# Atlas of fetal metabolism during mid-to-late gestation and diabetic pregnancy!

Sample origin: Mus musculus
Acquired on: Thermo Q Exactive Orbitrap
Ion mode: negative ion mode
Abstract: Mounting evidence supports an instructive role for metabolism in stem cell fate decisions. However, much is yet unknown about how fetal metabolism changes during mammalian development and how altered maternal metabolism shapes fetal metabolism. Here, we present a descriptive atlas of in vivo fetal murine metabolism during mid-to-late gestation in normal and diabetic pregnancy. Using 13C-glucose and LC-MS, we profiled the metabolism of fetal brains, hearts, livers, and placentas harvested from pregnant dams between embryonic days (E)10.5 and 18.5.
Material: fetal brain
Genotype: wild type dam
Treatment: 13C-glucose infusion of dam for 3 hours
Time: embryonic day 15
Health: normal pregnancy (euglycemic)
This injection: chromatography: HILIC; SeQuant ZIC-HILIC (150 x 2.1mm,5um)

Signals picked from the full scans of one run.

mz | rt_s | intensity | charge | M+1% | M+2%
308.977 | 578 | 2.6e4 | - | - | -
587.975 | 578 | 2.5e4 | - | - | -
182.976 | 578 | 2.4e4 | - | - | -
185.117 | 578 | 1.6e4 | - | - | -
261.148 | 578 | 1.6e4 | - | - | -
282.027 | 581 | 2.1e5 | - | - | -
356.997 | 581 | 1.8e5 | 1 | 20 | 16
263.034 | 581 | 1.0e5 | - | - | -
264.038 | 581 | 7.9e4 | - | - | -
317.097 | 581 | 7.5e4 | - | - | -
576.946 | 581 | 6.4e4 | 2 | 50 | -
135.044 | 581 | 5.3e4 | - | - | -
766.014 | 581 | 4.7e4 | - | - | -
309.505 | 581 | 4.5e4 | - | - | -
748.052 | 581 | 4.2e4 | - | - | -
363.018 | 581 | 3.8e4 | - | - | -
230.995 | 581 | 3.5e4 | - | - | -
360.007 | 581 | 2.7e4 | - | - | -
260.124 | 581 | 2.4e4 | - | - | -
295.022 | 581 | 2.4e4 | - | - | -
717.072 | 581 | 2.3e4 | - | - | -
770.025 | 581 | 2.2e4 | - | - | -
542.925 | 581 | 1.9e4 | - | - | -
663.889 | 581 | 1.5e4 | - | - | -
152.034 | 581 | 1.5e4 | - | - | -
742.065 | 585 | 1.2e5 | 1 | 29 | -
549.935 | 585 | 8.0e4 | 1 | 34 | -
339.034 | 585 | 5.7e4 | - | - | -
647.912 | 585 | 5.4e4 | - | - | -
373.098 | 585 | 5.1e4 | - | - | -
313.033 | 585 | 4.7e4 | - | - | -
275.087 | 585 | 3.5e4 | - | - | -
310.987 | 585 | 3.4e4 | - | - | -
388.964 | 585 | 2.6e4 | - | - | -
584.934 | 585 | 2.5e4 | - | - | -
460.177 | 585 | 2.3e4 | - | - | -
565.914 | 585 | 2.2e4 | - | - | -
252.923 | 585 | 2.0e4 | - | - | -
139.005 | 585 | 1.8e4 | - | - | -
296.007 | 588 | 2.0e5 | 1 | 9 | -
407.051 | 588 | 9.6e4 | - | - | -
393.005 | 588 | 5.3e4 | - | - | -
262.961 | 588 | 3.6e4 | - | - | -
349.052 | 588 | 3.4e4 | - | - | -
263.040 | 588 | 3.1e4 | - | - | -
396.015 | 588 | 1.9e4 | - | - | -
511.102 | 591 | 2.3e5 | 1 | 20 | -
316.032 | 591 | 2.2e5 | 1 | 9 | -
563.110 | 591 | 1.6e5 | 1 | 33 | 21
274.139 | 591 | 8.6e4 | - | - | -
182.954 | 591 | 8.4e4 | - | - | -
810.076 | 591 | 5.1e4 | - | - | -
302.145 | 591 | 4.0e4 | - | - | -
569.130 | 591 | 3.8e4 | - | - | -
618.106 | 591 | 3.0e4 | - | - | -
249.148 | 591 | 2.0e4 | - | - | -
110.023 | 591 | 1.3e4 | - | - | -
492.083 | 594 | 2.1e5 | 1 | 15 | -
187.994 | 594 | 1.5e5 | - | - | -
443.014 | 594 | 1.4e5 | - | - | -
151.538 | 594 | 1.1e5 | - | - | -
423.040 | 594 | 9.3e4 | - | - | -
194.904 | 594 | 7.8e4 | - | - | -
545.146 | 594 | 5.0e4 | - | - | -
475.084 | 594 | 4.9e4 | - | - | -
200.055 | 594 | 4.5e4 | - | - | -
415.518 | 594 | 4.3e4 | - | - | -
118.997 | 594 | 4.0e4 | - | - | -
479.035 | 594 | 3.9e4 | - | - | -
143.914 | 594 | 3.6e4 | - | - | -
444.100 | 594 | 3.6e4 | - | - | -
121.518 | 594 | 3.1e4 | - | - | -
443.095 | 594 | 3.0e4 | - | - | -
129.041 | 594 | 3.0e4 | - | - | -
130.533 | 594 | 3.0e4 | - | - | -
244.045 | 594 | 3.0e4 | - | - | -
75.771 | 594 | 2.9e4 | - | - | -
521.018 | 594 | 2.6e4 | - | - | -
108.036 | 594 | 2.4e4 | - | - | -
156.028 | 594 | 2.3e4 | - | - | -
341.037 | 594 | 2.3e4 | - | - | -
149.007 | 594 | 1.9e4 | - | - | -
168.979 | 598 | 9.9e4 | - | - | -
495.108 | 598 | 9.1e4 | 1 | 25 | -
303.140 | 598 | 8.5e4 | - | - | -
288.082 | 598 | 7.5e4 | - | - | -
303.096 | 598 | 6.5e4 | - | - | -
513.119 | 598 | 5.2e4 | - | - | -
303.105 | 598 | 3.3e4 | - | - | -
307.095 | 598 | 2.4e4 | - | - | -
423.991 | 598 | 2.2e4 | - | - | -
499.985 | 598 | 2.2e4 | - | - | -
119.033 | 598 | 1.8e4 | - | - | -
145.012 | 598 | 1.7e4 | - | - | -
154.973 | 598 | 1.6e4 | - | - | -
381.059 | 598 | 1.4e4 | - | - | -
187.096 | 598 | 1.2e4 | - | - | -
211.995 | 601 | 1.4e5 | - | - | -
330.021 | 601 | 1.4e5 | - | - | -
182.990 | 601 | 9.2e4 | - | - | -
338.064 | 601 | 8.2e4 | - | - | -
195.006 | 601 | 3.3e4 | - | - | -
303.221 | 601 | 3.2e4 | - | - | -
105.934 | 601 | 3.0e4 | - | - | -
302.939 | 601 | 2.4e4 | - | - | -
158.125 | 601 | 2.4e4 | - | - | -
123.900 | 601 | 1.2e4 | - | - | -
298.023 | 604 | 1.0e5 | - | - | -
753.080 | 604 | 3.3e4 | - | - | -
580.539 | 604 | 2.9e4 | - | - | -
140.070 | 604 | 2.7e4 | - | - | -
618.536 | 604 | 2.1e4 | - | - | -
387.043 | 604 | 1.7e4 | - | - | -
74.023 | 604 | 1.6e4 | - | - | -
199.096 | 604 | 1.3e4 | - | - | -
172.096 | 604 | 1.3e4 | - | - | -
667.061 | 607 | 2.0e5 | 1 | 52 | 55
165.039 | 607 | 1.8e5 | - | - | -
731.099 | 607 | 1.2e5 | 1 | 27 | -
271.056 | 607 | 1.0e5 | - | - | -
182.936 | 607 | 9.8e4 | - | - | -
569.549 | 607 | 8.6e4 | 2 | 64 | -
380.013 | 607 | 8.0e4 | - | - | -
333.027 | 607 | 5.0e4 | 2 | 49 | -
152.787 | 607 | 3.6e4 | - | - | -
393.077 | 607 | 3.6e4 | - | - | -
203.042 | 607 | 3.3e4 | - | - | -
184.060 | 607 | 2.8e4 | - | - | -
334.025 | 607 | 2.4e4 | - | - | -
200.985 | 607 | 2.2e4 | - | - | -
122.031 | 607 | 1.9e4 | - | - | -
853.207 | 607 | 1.8e4 | - | - | -
747.067 | 607 | 1.8e4 | - | - | -
215.066 | 607 | 1.7e4 | - | - | -
272.087 | 607 | 1.4e4 | - | - | -
126.029 | 607 | 1.3e4 | - | - | -
185.055 | 607 | 1.2e4 | - | - | -
254.980 | 611 | 9.8e4 | - | - | -
917.216 | 611 | 7.6e4 | 2 | 89 | -
183.028 | 611 | 7.2e4 | - | - | -
655.107 | 611 | 6.8e4 | 1 | 29 | -
649.094 | 611 | 6.6e4 | 1 | 42 | 31
318.092 | 611 | 6.5e4 | - | - | -
610.982 | 611 | 6.2e4 | 3 | 94 | -
822.228 | 611 | 4.4e4 | - | - | -
966.203 | 611 | 4.1e4 | 2 | 76 | -
928.208 | 611 | 3.9e4 | - | - | -
611.074 | 611 | 3.3e4 | - | - | -
304.059 | 611 | 3.0e4 | - | - | -
152.533 | 611 | 2.7e4 | - | - | -
305.011 | 611 | 2.7e4 | - | - | -
622.125 | 611 | 2.6e4 | - | - | -
630.115 | 611 | 2.4e4 | - | - | -
185.026 | 611 | 2.3e4 | - | - | -
623.123 | 611 | 2.3e4 | - | - | -
189.502 | 611 | 1.4e4 | - | - | -
223.008 | 611 | 1.4e4 | - | - | -
113.059 | 611 | 1.3e4 | - | - | -
160.948 | 611 | 1.2e4 | - | - | -
588.072 | 614 | 2.1e5 | 1 | 23 | -
175.997 | 614 | 1.6e5 | - | - | -
744.080 | 614 | 1.1e5 | 1 | 30 | -
356.385 | 614 | 9.7e4 | 3 | 42 | -
371.536 | 614 | 7.7e4 | 2 | 29 | -
275.087 | 614 | 4.0e4 | - | - | -
554.120 | 614 | 3.5e4 | - | - | -
205.034 | 614 | 3.4e4 | - | - | -
293.533 | 614 | 3.0e4 | - | - | -
248.022 | 614 | 2.7e4 | - | - | -
184.951 | 614 | 2.7e4 | - | - | -
374.984 | 614 | 2.6e4 | - | - | -
254.033 | 614 | 2.1e4 | - | - | -
307.150 | 614 | 1.8e4 | - | - | -
720.105 | 614 | 1.3e4 | - | - | -
204.997 | 617 | 2.1e5 | 1 | 7 | -
210.971 | 617 | 1.5e5 | - | - | -
610.110 | 617 | 1.5e5 | - | - | -
288.948 | 617 | 9.3e4 | - | - | -
262.952 | 617 | 8.9e4 | - | - | -
714.240 | 617 | 6.2e4 | - | - | -
304.077 | 617 | 6.0e4 | - | - | -
186.963 | 617 | 5.9e4 | - | - | -
351.055 | 617 | 4.1e4 | - | - | -
209.974 | 617 | 3.8e4 | - | - | -
267.037 | 617 | 3.5e4 | - | - | -
465.979 | 617 | 3.0e4 | - | - | -
287.952 | 617 | 3.0e4 | - | - | -
304.551 | 617 | 3.0e4 | - | - | -
270.938 | 617 | 3.0e4 | - | - | -
281.014 | 617 | 2.2e4 | - | - | -
546.072 | 617 | 2.1e4 | - | - | -
116.981 | 617 | 2.0e4 | - | - | -
88.978 | 617 | 1.9e4 | - | - | -
366.925 | 617 | 1.8e4 | - | - | -
184.968 | 617 | 1.7e4 | - | - | -
677.087 | 617 | 1.4e4 | - | - | -
247.056 | 620 | 1.8e5 | - | - | -
246.060 | 620 | 1.7e5 | - | - | -
300.038 | 620 | 9.9e4 | - | - | -
201.134 | 620 | 9.5e4 | - | - | -
